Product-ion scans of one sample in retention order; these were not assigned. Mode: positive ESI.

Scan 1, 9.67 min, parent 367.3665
# VERY STRONG
367.3661
# STRONG
365.1335
# MEDIUM
126.1346 137.0920 140.0408 142.0620 147.1134 192.1365 199.1735 236.2266 241.2214 241.2492 268.2997 271.1568 295.2959 304.2213 311.3051 320.2576 321.2617 323.2962 324.3660 328.0286 329.2216 350.3060 350.3543 365.1625 365.2917 365.3535

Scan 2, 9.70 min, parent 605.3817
# VERY STRONG
537.3936
# MEDIUM
94.0641 108.0877 109.0988 184.2033 196.9924 214.1609 282.2854 327.1901 350.3320 360.9878 394.8051 447.3978 467.1792 515.4162 537.4976 538.3936 539.3997 540.3915 540.7706 561.4264 577.1812 588.5667 602.5887 603.1062 603.4238 603.5082 603.5555

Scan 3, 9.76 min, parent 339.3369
# VERY STRONG
339.3393
# MEDIUM
95.0909 97.1022 111.1140 123.1073 143.1114 146.0662 208.2063 209.1311 212.1667 221.2214 222.1865 227.2171 240.2651 252.2700 264.1054 269.2466 269.2939 280.1516 299.0625 321.3203 337.1093 337.2897 337.3204 337.8230
# WEAK
110.0895 151.1143

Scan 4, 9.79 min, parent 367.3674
# VERY STRONG
367.3682
# MEDIUM
87.0536 100.9781 101.0681 113.0695 126.0966 140.1443 173.0705 184.8904 224.0664 231.1268 232.9045 249.1943 263.2757 278.2579 284.1122 287.1160 306.2742 307.8838 323.3391 324.3229 325.3621 337.2897 338.3458 365.1362 365.1701 365.3259 365.3522

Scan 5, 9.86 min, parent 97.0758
# VERY STRONG
97.0757 97.0943
# MEDIUM
96.9103 97.0082 97.0434

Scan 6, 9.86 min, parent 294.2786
# VERY STRONG
158.9636 226.9502 294.2807
# STRONG
90.9782 95.0928
# MEDIUM
129.0992 153.1324 171.0884 207.0431 211.0994 212.1927 212.2188 227.9549 234.1532 247.2459 248.2442 250.1241 254.1397 254.1904 265.2519 277.1877 277.2473 278.2115 292.2697
# WEAK
166.1215 239.8800 241.1812

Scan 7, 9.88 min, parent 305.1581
# VERY STRONG
305.1589
# MEDIUM
234.1258 236.1196 246.1997 303.1160 303.1458 303.2074
# WEAK
178.0758 192.1392 207.1175 217.1066 220.0991 234.1745 239.0800 289.1307 291.0914 299.0590

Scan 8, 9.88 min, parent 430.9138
# VERY STRONG
226.9511
# STRONG
90.9741
# MEDIUM
158.9621 160.8190 161.0183 177.1166 184.8947 204.1297 216.9163 241.2275 294.9406 295.1625 321.3401 362.9226 365.1738 372.3284 375.8161 386.1736 387.2274 416.2674 428.3258 429.2844 429.3214
# WEAK
197.0063 295.0908 365.2498 429.2397

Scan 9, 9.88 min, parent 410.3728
# VERY STRONG
376.3207 410.3749
# STRONG
221.1770 321.3401 338.3414 348.3242
# MEDIUM
111.1140 114.0908 122.1034 149.1459 150.1358 155.1249 163.1470 179.0854 209.1713 216.9254 219.0679 243.9446 315.3098 321.3101 349.3398 351.3262 357.2088 365.3529 375.9703 376.3791 379.6609 408.3347

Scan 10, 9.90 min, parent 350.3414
# VERY STRONG
350.3434
# MEDIUM
109.0987 111.1161 213.0392
# WEAK
95.0840 105.0705 125.0917 126.0296 130.0951 137.0943 139.1481 142.1402 148.9275 153.1226 158.9627 171.1534 193.1879 215.0025 216.9221 240.1787 265.1986 276.2715 281.2507 290.1458 291.3086 308.2816 322.3142 336.3300

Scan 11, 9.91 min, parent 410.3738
# VERY STRONG
410.3715
# STRONG
376.3201
# MEDIUM
97.0649 97.1002 107.9678 135.1157 138.1275 139.1505 143.1161 155.0550 156.1363 183.1147 196.1616 216.9240 238.2200 251.1912 269.2645 299.2000 321.3107 333.3156 338.3305 348.3225 365.1854 367.3575 374.3029 374.7184 377.3258 408.1807

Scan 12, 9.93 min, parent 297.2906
# VERY STRONG
297.2909
# STRONG
99.1187
# MEDIUM
90.9795 110.0561 115.0847 124.0510 148.9081 155.0574 158.9662 160.0308 161.0157 174.1130 175.1114 182.8968 184.8848 193.0221 194.0704 195.1160 215.9160 224.1437 228.9618 229.0910 240.1725 252.8798 254.2876 261.2343 279.0876 295.2813

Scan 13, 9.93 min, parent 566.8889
# VERY STRONG
226.9500 362.9297
# STRONG
158.9639
# MEDIUM
90.9738 103.0363 123.0896 135.0025 159.9956 160.9703 161.0359 174.9378 227.9509 231.0603 250.1429 294.9474 301.2083 320.8626 346.2393 357.2501 430.9109 431.9137 471.8532 498.9294 520.4146 525.3610 540.3174 564.5953 566.8956

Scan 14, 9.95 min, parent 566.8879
# VERY STRONG
226.9519 362.9254 430.9137
# STRONG
158.9624 177.1166
# MEDIUM
90.9783 165.0061 185.0407 227.9534 229.1482 252.8735 293.0928 294.9420 310.1100 320.8662 363.9312 364.9393 429.0607 431.0026 431.9101 432.8992 474.8292 493.2568 498.8928 535.3423 540.3174 564.3281 566.8908

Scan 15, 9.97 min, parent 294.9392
# VERY STRONG
90.9767 213.1137 226.9527
# STRONG
97.1041 111.1161 116.9736 124.0842 141.1251 148.0867 151.1509 158.9613 171.0909 174.1314 184.1681 193.1851 198.1129 210.1875 214.1084 218.1155 221.1238 224.0752 229.9645 235.1460 237.1143 240.1294 271.9824 278.1949 293.1336

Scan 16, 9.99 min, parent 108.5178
# VERY STRONG
98.0119
# STRONG
97.0081 107.0170
# MEDIUM
78.0711 99.9796 106.0325

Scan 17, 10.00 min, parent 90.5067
# VERY STRONG
88.0224
# STRONG
79.0176 87.0040
# MEDIUM
78.9855 79.9959 80.0333 82.0198 86.0161 88.0038
# WEAK
75.0082

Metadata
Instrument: maXis
Sample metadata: run type: blank; method: C18 reversed-phase, positive mode, maXis
Study: Skin of the Hadza - C18-LC-MS/MS Positive Polarity
Repository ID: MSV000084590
